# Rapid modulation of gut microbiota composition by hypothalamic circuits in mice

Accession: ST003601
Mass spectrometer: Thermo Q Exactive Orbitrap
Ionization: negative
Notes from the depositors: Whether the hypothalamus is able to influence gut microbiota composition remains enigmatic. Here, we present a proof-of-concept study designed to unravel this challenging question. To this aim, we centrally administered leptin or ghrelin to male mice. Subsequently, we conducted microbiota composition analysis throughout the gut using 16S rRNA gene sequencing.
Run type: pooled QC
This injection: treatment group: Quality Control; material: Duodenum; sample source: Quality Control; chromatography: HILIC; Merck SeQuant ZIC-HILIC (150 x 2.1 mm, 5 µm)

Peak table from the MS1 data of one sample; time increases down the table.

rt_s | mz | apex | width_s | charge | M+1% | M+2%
208 | 697.483 | 1.6e5 | 36 | - | - | -
208 | 129.032 | 3.6e4 | 30 | - | - | -
208 | 139.016 | 2.8e4 | 23 | - | - | -
212 | 239.077 | 5.0e5 | 10 | - | - | -
212 | 251.052 | 3.7e5 | 16 | - | - | -
212 | 131.036 | 3.3e5 | 30 | - | - | -
212 | 71.014 | 2.2e5 | 23 | - | - | -
212 | 182.997 | 2.2e5 | 55 | - | - | -
212 | 263.038 | 2.2e5 | 20 | - | - | -
212 | 116.037 | 1.7e5 | 20 | - | - | -
212 | 113.026 | 1.2e5 | 26 | - | - | -
212 | 278.986 | 7.8e4 | 16 | - | - | -
212 | 497.203 | 6.5e4 | 13 | - | - | -
212 | 203.998 | 5.3e4 | 20 | - | - | -
212 | 163.016 | 4.5e4 | 26 | - | - | -
212 | 187.043 | 3.6e4 | 16 | - | - | -
212 | 134.037 | 3.6e4 | 20 | - | - | -
212 | 85.030 | 3.3e4 | 23 | - | - | -
215 | 232.046 | 4.3e4 | 16 | - | - | -
215 | 188.036 | 4.2e4 | 13 | - | - | -
215 | 123.021 | 3.3e4 | 23 | - | - | -
218 | 254.015 | 4.8e5 | 16 | - | - | -
218 | 414.065 | 1.8e5 | 13 | - | - | -
218 | 850.369 | 1.5e5 | 16 | 1 | 44 | -
218 | 155.875 | 8.8e4 | 46 | - | - | -
218 | 268.030 | 8.4e4 | 20 | - | - | -
218 | 236.005 | 7.2e4 | 16 | - | - | -
218 | 485.166 | 5.9e4 | 13 | - | - | -
218 | 110.001 | 5.5e4 | 227 | - | - | -
218 | 247.063 | 5.4e4 | 26 | - | - | -
218 | 392.142 | 5.3e4 | 16 | - | - | -
218 | 136.016 | 4.5e4 | 85 | - | - | -
218 | 226.058 | 4.4e4 | 30 | - | - | -
218 | 483.205 | 3.7e4 | 13 | - | - | -
218 | 159.888 | 3.4e4 | 16 | - | - | -
218 | 171.948 | 2.7e4 | 30 | - | - | -
222 | 134.866 | 6.9e5 | 36 | - | - | -
222 | 131.047 | 6.1e5 | 13 | - | - | -
222 | 671.466 | 4.8e5 | 36 | 1 | 43 | 10
222 | 136.864 | 3.5e5 | 39 | - | - | -
222 | 330.024 | 2.3e5 | 16 | - | - | -
222 | 192.034 | 1.4e5 | 20 | - | - | -
222 | 296.081 | 1.3e5 | 16 | - | - | -
222 | 280.078 | 1.0e5 | 13 | - | - | -
222 | 187.862 | 8.3e4 | 13 | - | - | -
222 | 492.226 | 7.3e4 | 23 | - | - | -
222 | 734.462 | 5.8e4 | 16 | - | - | -
222 | 163.909 | 4.9e4 | 39 | - | - | -
222 | 164.011 | 2.7e4 | 23 | - | - | -
225 | 232.065 | 6.2e5 | 13 | - | - | -
225 | 150.036 | 5.9e5 | 20 | - | - | -
225 | 699.499 | 3.9e5 | 39 | 1 | 50 | 17
225 | 378.159 | 2.6e5 | 20 | 1 | 15 | -
225 | 90.981 | 1.5e5 | 124 | - | - | -
225 | 333.029 | 1.2e5 | 16 | - | - | -
225 | 367.093 | 1.0e5 | 16 | - | - | -
225 | 217.083 | 1.0e5 | 16 | - | - | -
225 | 335.135 | 8.8e4 | 16 | - | - | -
225 | 146.027 | 7.5e4 | 23 | - | - | -
225 | 176.003 | 7.5e4 | 20 | - | - | -
225 | 138.861 | 6.7e4 | 43 | - | - | -
225 | 182.923 | 5.8e4 | 177 | - | - | -
225 | 334.032 | 5.1e4 | 16 | - | - | -
225 | 717.474 | 4.3e4 | 30 | - | - | -
225 | 152.032 | 4.2e4 | 13 | - | - | -
225 | 803.395 | 4.2e4 | 23 | - | - | -
225 | 90.987 | 4.1e4 | 33 | - | - | -
225 | 413.242 | 3.4e4 | 13 | - | - | -
228 | 182.982 | 4.0e5 | 69 | - | - | -
228 | 304.097 | 2.3e5 | 20 | - | - | -
228 | 340.074 | 8.5e4 | 13 | - | - | -
228 | 181.996 | 6.0e4 | 13 | - | - | -
228 | 90.993 | 4.6e4 | 23 | - | - | -
228 | 173.048 | 4.0e4 | 33 | - | - | -
228 | 130.042 | 3.4e4 | 33 | - | - | -
228 | 184.985 | 3.2e4 | 23 | - | - | -
228 | 392.175 | 2.7e4 | 13 | - | - | -
228 | 187.099 | 2.3e4 | 26 | - | - | -
231 | 142.052 | 1.2e5 | 20 | - | - | -
231 | 306.102 | 1.1e5 | 16 | - | - | -
231 | 403.161 | 5.6e4 | 13 | - | - | -
231 | 166.052 | 2.7e4 | 36 | - | - | -
235 | 91.001 | 6.2e5 | 39 | - | - | -
235 | 499.308 | 2.9e5 | 16 | - | - | -
235 | 397.097 | 1.4e5 | 20 | - | - | -
235 | 135.033 | 1.3e5 | 23 | - | - | -
235 | 112.983 | 6.6e4 | 46 | - | - | -
238 | 258.992 | 2.7e5 | 20 | - | - | -
238 | 498.259 | 2.2e5 | 33 | - | - | -
238 | 194.998 | 1.6e5 | 20 | - | - | -
238 | 479.149 | 6.7e4 | 20 | - | - | -
238 | 201.023 | 6.4e4 | 13 | - | - | -
238 | 334.097 | 5.8e4 | 33 | - | - | -
238 | 647.345 | 5.6e4 | 49 | - | - | -
238 | 124.826 | 5.6e4 | 36 | - | - | -
238 | 498.584 | 5.0e4 | 20 | - | - | -
238 | 277.507 | 4.2e4 | 43 | - | - | -
238 | 452.302 | 3.7e4 | 88 | - | - | -
241 | 498.349 | 8.7e4 | 29 | - | - | -
241 | 485.276 | 7.9e4 | 33 | - | - | -
241 | 349.151 | 7.2e4 | 13 | - | - | -
241 | 313.086 | 4.2e4 | 23 | - | - | -
241 | 79.955 | 3.3e4 | 46 | - | - | -
241 | 249.055 | 3.2e4 | 16 | - | - | -
241 | 70.948 | 2.5e4 | 36 | - | - | -
244 | 106.042 | 3.5e5 | 16 | - | - | -
244 | 91.991 | 1.3e5 | 23 | - | - | -
244 | 329.031 | 1.2e5 | 20 | - | - | -
248 | 91.007 | 5.4e5 | 33 | 1 | 6 | -
248 | 394.155 | 1.4e5 | 16 | - | - | -
248 | 350.128 | 9.6e4 | 20 | - | - | -
248 | 183.019 | 2.7e4 | 26 | - | - | -
251 | 91.002 | 6.4e5 | 72 | - | - | -
251 | 182.998 | 2.8e5 | 59 | - | - | -
251 | 484.273 | 2.5e5 | 26 | - | - | -
251 | 128.070 | 1.3e5 | 16 | - | - | -
251 | 226.003 | 1.1e5 | 13 | - | - | -
251 | 176.057 | 8.1e4 | 16 | - | - | -
251 | 237.044 | 4.1e4 | 43 | - | - | -
254 | 163.008 | 9.7e4 | 13 | - | - | -
254 | 527.268 | 5.4e4 | 13 | - | - | -
254 | 118.052 | 2.7e4 | 23 | - | - | -
258 | 515.267 | 6.9e5 | 20 | - | - | -
258 | 209.067 | 7.4e4 | 29 | - | - | -
258 | 179.036 | 4.2e4 | 56 | - | - | -
261 | 259.093 | 4.5e5 | 16 | - | - | -
261 | 528.263 | 1.9e5 | 26 | 1 | 32 | -
261 | 556.332 | 1.7e5 | 20 | 1 | 33 | -
261 | 373.173 | 1.5e5 | 16 | - | - | -
261 | 494.312 | 1.3e5 | 23 | - | - | -
261 | 173.058 | 1.2e5 | 20 | - | - | -
261 | 769.505 | 9.2e4 | 36 | 1 | 58 | -
261 | 191.057 | 8.6e4 | 10 | - | - | -
261 | 716.382 | 8.1e4 | 20 | - | - | -
261 | 478.212 | 6.6e4 | 16 | - | - | -
261 | 310.177 | 6.2e4 | 20 | - | - | -
261 | 436.168 | 5.9e4 | 13 | - | - | -
261 | 409.150 | 5.4e4 | 13 | - | - | -
261 | 758.393 | 5.3e4 | 13 | - | - | -
261 | 335.135 | 3.3e4 | 39 | - | - | -
264 | 134.049 | 6.6e5 | 13 | - | - | -
264 | 80.975 | 6.2e5 | 52 | - | - | -
264 | 329.085 | 6.1e5 | 13 | - | - | -
264 | 103.005 | 4.7e5 | 23 | - | - | -
264 | 182.983 | 4.1e5 | 26 | - | - | -
264 | 280.078 | 3.7e5 | 13 | - | - | -
264 | 329.103 | 2.9e5 | 19 | 1 | 20 | -
264 | 253.060 | 2.7e5 | 13 | - | - | -
264 | 106.042 | 2.5e5 | 13 | - | - | -
264 | 228.985 | 2.4e5 | 88 | - | - | -
264 | 208.029 | 1.8e5 | 13 | - | - | -
264 | 84.991 | 1.8e5 | 89 | - | - | -
264 | 266.089 | 1.4e5 | 13 | - | - | -
264 | 771.521 | 1.1e5 | 23 | 1 | 35 | -
264 | 167.036 | 1.0e5 | 10 | - | - | -
264 | 356.121 | 1.0e5 | 13 | - | - | -
264 | 186.078 | 9.7e4 | 33 | - | - | -
264 | 380.082 | 8.0e4 | 13 | - | - | -
264 | 140.011 | 7.7e4 | 122 | - | - | -
264 | 206.046 | 7.3e4 | 13 | - | - | -
264 | 165.043 | 5.5e4 | 183 | - | - | -
264 | 194.104 | 4.0e4 | 190 | - | - | -
264 | 128.930 | 3.1e4 | 108 | - | - | -
267 | 773.537 | 5.8e5 | 23 | 1 | 45 | -
267 | 218.067 | 3.3e5 | 16 | - | - | -
267 | 130.052 | 1.2e5 | 23 | - | - | -
267 | 371.194 | 1.2e5 | 16 | - | - | -
267 | 422.153 | 1.0e5 | 26 | - | - | -
267 | 251.060 | 1.0e5 | 19 | - | - | -
267 | 200.032 | 9.2e4 | 16 | - | - | -
267 | 439.161 | 8.7e4 | 29 | - | - | -
267 | 109.042 | 8.7e4 | 79 | - | - | -
267 | 148.025 | 7.4e4 | 36 | - | - | -
267 | 511.255 | 7.3e4 | 49 | - | - | -
267 | 521.238 | 7.0e4 | 23 | - | - | -
267 | 410.176 | 6.1e4 | 16 | - | - | -
267 | 328.151 | 4.9e4 | 20 | - | - | -
267 | 212.980 | 3.8e4 | 46 | - | - | -
271 | 135.027 | 4.8e5 | 13 | - | - | -
271 | 775.552 | 2.8e5 | 26 | 1 | 40 | -
271 | 270.145 | 1.4e5 | 16 | - | - | -
271 | 359.157 | 1.3e5 | 16 | - | - | -
271 | 324.097 | 9.4e4 | 29 | - | - | -
271 | 395.134 | 9.1e4 | 23 | - | - | -
271 | 229.010 | 9.0e4 | 131 | - | - | -
271 | 761.537 | 5.4e4 | 26 | - | - | -
271 | 221.030 | 4.8e4 | 56 | - | - | -
271 | 762.542 | 4.8e4 | 16 | - | - | -
271 | 416.193 | 4.4e4 | 29 | - | - | -
271 | 885.554 | 3.6e4 | 36 | - | - | -
271 | 90.993 | 3.2e4 | 29 | - | - | -
271 | 132.986 | 3.1e4 | 20 | - | - | -
271 | 173.048 | 2.9e4 | 56 | - | - | -
271 | 187.942 | 2.8e4 | 43 | - | - | -
274 | 271.069 | 5.2e5 | 13 | - | - | -
274 | 288.120 | 3.0e5 | 19 | - | - | -
274 | 225.063 | 2.8e5 | 13 | - | - | -
274 | 337.039 | 2.1e5 | 26 | - | - | -
274 | 198.027 | 1.8e5 | 13 | - | - | -
274 | 282.066 | 1.3e5 | 13 | - | - | -
274 | 351.116 | 1.0e5 | 23 | - | - | -
274 | 255.010 | 9.4e4 | 53 | - | - | -
274 | 92.026 | 8.7e4 | 13 | - | - | -
274 | 401.146 | 7.0e4 | 16 | - | - | -
274 | 306.123 | 5.8e4 | 13 | - | - | -
274 | 274.023 | 5.5e4 | 43 | - | - | -
274 | 90.990 | 5.3e4 | 105 | - | - | -
274 | 143.036 | 4.7e4 | 33 | - | - | -
274 | 91.017 | 4.4e4 | 39 | - | - | -
274 | 312.929 | 4.3e4 | 59 | - | - | -
274 | 191.003 | 4.2e4 | 16 | - | - | -
274 | 193.036 | 3.9e4 | 79 | - | - | -
274 | 166.052 | 3.8e4 | 36 | - | - | -
274 | 376.144 | 3.4e4 | 42 | - | - | -
274 | 146.037 | 3.4e4 | 82 | - | - | -
274 | 133.997 | 2.7e4 | 20 | - | - | -
274 | 68.025 | 2.6e4 | 13 | - | - | -
274 | 91.023 | 2.6e4 | 33 | - | - | -
277 | 135.037 | 3.8e5 | 16 | - | - | -
277 | 245.984 | 3.2e5 | 49 | - | - | -
277 | 330.024 | 1.1e5 | 53 | - | - | -
277 | 156.031 | 1.1e5 | 13 | - | - | -
277 | 241.047 | 9.1e4 | 20 | - | - | -
277 | 385.209 | 8.7e4 | 20 | - | - | -
277 | 308.081 | 8.3e4 | 20 | - | - | -
277 | 499.273 | 8.2e4 | 16 | - | - | -
277 | 186.042 | 6.9e4 | 33 | - | - | -
277 | 527.268 | 5.6e4 | 20 | - | - | -
277 | 226.036 | 5.4e4 | 16 | - | - | -
277 | 218.013 | 4.9e4 | 30 | - | - | -
277 | 387.130 | 4.6e4 | 20 | - | - | -
277 | 721.503 | 4.1e4 | 23 | - | - | -
277 | 228.901 | 4.1e4 | 78 | - | - | -
277 | 563.177 | 3.8e4 | 16 | - | - | -
277 | 193.087 | 3.6e4 | 26 | - | - | -
277 | 403.198 | 3.5e4 | 33 | - | - | -
277 | 167.047 | 2.1e4 | 29 | - | - | -
280 | 263.038 | 3.6e5 | 20 | - | - | -
280 | 66.010 | 3.6e5 | 23 | - | - | -
280 | 239.077 | 3.5e5 | 26 | - | - | -
280 | 71.014 | 2.6e5 | 16 | - | - | -
280 | 113.026 | 2.1e5 | 26 | - | - | -
280 | 276.988 | 1.9e5 | 16 | - | - | -
280 | 533.166 | 1.8e5 | 26 | 1 | 43 | -
280 | 91.027 | 1.5e5 | 65 | - | - | -
280 | 296.081 | 1.3e5 | 23 | - | - | -
280 | 278.986 | 1.1e5 | 20 | - | - | -
280 | 290.082 | 6.5e4 | 16 | - | - | -
280 | 229.087 | 3.9e4 | 141 | - | - | -
280 | 503.156 | 3.6e4 | 13 | - | - | -
280 | 187.099 | 3.0e4 | 20 | - | - | -
280 | 129.937 | 2.6e4 | 46 | - | - | -
284 | 131.036 | 5.4e5 | 26 | - | - | -
284 | 134.896 | 2.2e5 | 27 | - | - | -
284 | 155.000 | 9.7e4 | 36 | - | - | -
284 | 132.032 | 8.3e4 | 20 | - | - | -
284 | 136.893 | 8.3e4 | 23 | - | - | -
284 | 165.031 | 8.2e4 | 76 | - | - | -
284 | 101.025 | 8.0e4 | 23 | - | - | -
284 | 204.088 | 6.6e4 | 13 | - | - | -
284 | 145.015 | 4.9e4 | 27 | - | - | -
284 | 138.057 | 2.6e4 | 20 | - | - | -
284 | 177.042 | 2.6e4 | 16 | - | - | -
287 | 291.083 | 4.6e5 | 13 | 1 | 13 | -
287 | 169.052 | 3.4e5 | 49 | 1 | 9 | -
287 | 245.078 | 1.6e5 | 16 | - | - | -
287 | 163.062 | 1.6e5 | 16 | - | - | -
287 | 183.005 | 1.3e5 | 63 | - | - | -
287 | 99.010 | 1.2e5 | 46 | - | - | -
287 | 347.135 | 1.1e5 | 26 | - | - | -
287 | 265.082 | 1.0e5 | 13 | - | - | -
287 | 166.016 | 9.4e4 | 53 | - | - | -
287 | 126.021 | 7.3e4 | 56 | - | - | -
287 | 417.199 | 6.9e4 | 16 | - | - | -
287 | 118.905 | 6.4e4 | 49 | - | - | -
287 | 138.972 | 5.8e4 | 46 | - | - | -
287 | 430.208 | 5.7e4 | 13 | - | - | -
287 | 137.001 | 5.6e4 | 30 | - | - | -
287 | 91.019 | 4.9e4 | 29 | - | - | -
287 | 89.022 | 4.5e4 | 20 | - | - | -
287 | 127.941 | 3.3e4 | 59 | - | - | -
287 | 62.985 | 3.0e4 | 33 | - | - | -
287 | 128.961 | 2.9e4 | 20 | - | - | -
290 | 250.068 | 6.2e5 | 16 | - | - | -
290 | 119.036 | 5.5e5 | 46 | - | - | -
290 | 129.021 | 4.2e5 | 33 | - | - | -
290 | 66.010 | 4.1e5 | 20 | - | - | -
290 | 281.054 | 3.4e5 | 16 | - | - | -
290 | 83.026 | 3.3e5 | 56 | - | - | -
290 | 223.050 | 2.4e5 | 16 | - | - | -
290 | 157.028 | 2.2e5 | 13 | - | - | -
290 | 308.073 | 2.0e5 | 13 | - | - | -
290 | 236.060 | 1.1e5 | 13 | - | - | -
290 | 167.057 | 1.1e5 | 13 | - | - | -
290 | 84.010 | 9.7e4 | 46 | - | - | -
290 | 702.366 | 9.0e4 | 17 | - | - | -
290 | 191.020 | 6.2e4 | 43 | - | - | -
290 | 125.000 | 6.0e4 | 66 | - | - | -
290 | 674.354 | 5.6e4 | 20 | - | - | -
290 | 183.057 | 5.6e4 | 89 | - | - | -
290 | 453.176 | 4.8e4 | 13 | - | - | -
290 | 330.131 | 3.8e4 | 23 | - | - | -
290 | 168.982 | 3.5e4 | 36 | - | - | -
290 | 175.062 | 3.2e4 | 16 | - | - | -
290 | 232.932 | 2.5e4 | 33 | - | - | -
293 | 570.311 | 3.3e5 | 30 | 1 | 36 | -
293 | 738.508 | 1.3e5 | 27 | 1 | 44 | -
293 | 332.146 | 1.1e5 | 17 | - | - | -
293 | 259.022 | 1.0e5 | 23 | - | - | -
293 | 155.875 | 8.2e4 | 17 | - | - | -
293 | 189.041 | 8.0e4 | 17 | - | - | -
293 | 187.861 | 7.9e4 | 13 | - | - | -
293 | 243.992 | 7.8e4 | 26 | - | - | -
293 | 507.222 | 7.5e4 | 27 | - | - | -
293 | 80.966 | 7.1e4 | 30 | - | - | -
293 | 122.977 | 6.9e4 | 46 | - | - | -
293 | 185.014 | 5.9e4 | 20 | - | - | -
293 | 116.930 | 5.5e4 | 53 | - | - | -
293 | 63.993 | 5.5e4 | 43 | - | - | -
293 | 305.013 | 5.4e4 | 49 | - | - | -
293 | 140.987 | 5.3e4 | 85 | - | - | -
293 | 157.873 | 5.1e4 | 17 | - | - | -
293 | 189.005 | 4.9e4 | 17 | - | - | -
293 | 160.898 | 4.8e4 | 53 | - | - | -
293 | 88.989 | 4.1e4 | 33 | - | - | -
293 | 152.987 | 3.9e4 | 27 | - | - | -
293 | 158.011 | 3.7e4 | 43 | - | - | -
297 | 134.866 | 6.6e5 | 23 | - | - | -
297 | 162.840 | 4.4e5 | 17 | - | - | -
297 | 160.843 | 4.1e5 | 17 | - | - | -
297 | 133.015 | 3.9e5 | 30 | - | - | -
297 | 231.932 | 3.9e5 | 33 | - | - | -
297 | 182.982 | 3.7e5 | 59 | - | - | -
297 | 175.026 | 3.5e5 | 49 | 1 | 9 | -
297 | 136.864 | 3.0e5 | 23 | - | - | -
297 | 245.114 | 2.8e5 | 17 | - | - | -
297 | 440.169 | 2.7e5 | 17 | - | - | -
297 | 207.052 | 2.6e5 | 23 | - | - | -
297 | 375.131 | 2.4e5 | 17 | - | - | -
297 | 411.108 | 2.3e5 | 13 | - | - | -
297 | 225.008 | 1.6e5 | 23 | - | - | -
297 | 255.088 | 1.6e5 | 17 | - | - | -
297 | 211.002 | 1.5e5 | 27 | - | - | -
297 | 467.189 | 1.4e5 | 13 | - | - | -
297 | 530.278 | 1.4e5 | 27 | - | - | -
297 | 237.026 | 1.4e5 | 46 | - | - | -
297 | 161.046 | 1.1e5 | 56 | - | - | -
297 | 350.128 | 1.0e5 | 49 | - | - | -
297 | 211.029 | 1.0e5 | 49 | - | - | -
297 | 201.054 | 1.0e5 | 13 | - | - | -
297 | 164.837 | 9.9e4 | 20 | - | - | -
297 | 72.993 | 8.3e4 | 49 | - | - | -
297 | 100.005 | 7.9e4 | 49 | - | - | -
297 | 82.946 | 7.9e4 | 56 | - | - | -
297 | 159.031 | 7.7e4 | 37 | - | - | -
297 | 156.006 | 7.6e4 | 40 | - | - | -
297 | 238.021 | 7.5e4 | 23 | - | - | -
297 | 139.005 | 7.2e4 | 56 | - | - | -
297 | 241.012 | 7.2e4 | 23 | - | - | -
297 | 392.175 | 6.9e4 | 20 | - | - | -
297 | 890.426 | 6.7e4 | 23 | - | - | -
297 | 286.041 | 6.6e4 | 36 | - | - | -
297 | 236.005 | 6.6e4 | 23 | - | - | -
297 | 126.954 | 6.6e4 | 17 | - | - | -
297 | 740.523 | 6.6e4 | 23 | - | - | -
297 | 143.000 | 6.2e4 | 36 | - | - | -
297 | 325.184 | 5.9e4 | 66 | - | - | -
297 | 138.861 | 5.7e4 | 23 | - | - | -
297 | 577.160 | 5.7e4 | 23 | - | - | -
297 | 85.005 | 5.2e4 | 53 | - | - | -
297 | 208.986 | 5.2e4 | 17 | - | - | -
297 | 189.859 | 5.0e4 | 13 | - | - | -
297 | 403.184 | 4.8e4 | 26 | - | - | -
297 | 139.016 | 4.8e4 | 59 | - | - | -
297 | 169.015 | 4.5e4 | 39 | - | - | -
297 | 162.032 | 4.4e4 | 46 | - | - | -
297 | 190.929 | 4.1e4 | 39 | - | - | -
297 | 363.130 | 4.1e4 | 26 | - | - | -
297 | 243.009 | 3.7e4 | 46 | - | - | -
297 | 115.016 | 3.7e4 | 17 | - | - | -
297 | 165.020 | 3.6e4 | 43 | - | - | -
297 | 91.014 | 3.4e4 | 20 | - | - | -
297 | 136.016 | 2.9e4 | 50 | - | - | -
297 | 94.973 | 2.8e4 | 23 | - | - | -
300 | 96.010 | 1.6e5 | 76 | - | - | -
300 | 111.010 | 1.3e5 | 43 | - | - | -
300 | 327.076 | 8.4e4 | 13 | - | - | -
300 | 392.139 | 6.8e4 | 20 | - | - | -
300 | 265.147 | 6.5e4 | 53 | - | - | -
300 | 742.360 | 6.2e4 | 13 | - | - | -
300 | 172.027 | 6.2e4 | 180 | - | - | -
300 | 268.031 | 6.0e4 | 49 | - | - | -
300 | 204.070 | 5.7e4 | 46 | - | - | -
300 | 310.932 | 5.3e4 | 63 | - | - | -
300 | 213.000 | 5.0e4 | 59 | - | - | -
300 | 107.995 | 4.5e4 | 63 | - | - | -
300 | 122.026 | 4.3e4 | 82 | - | - | -
300 | 123.021 | 4.3e4 | 53 | - | - | -
300 | 380.175 | 3.8e4 | 23 | - | - | -
300 | 318.963 | 3.3e4 | 20 | - | - | -
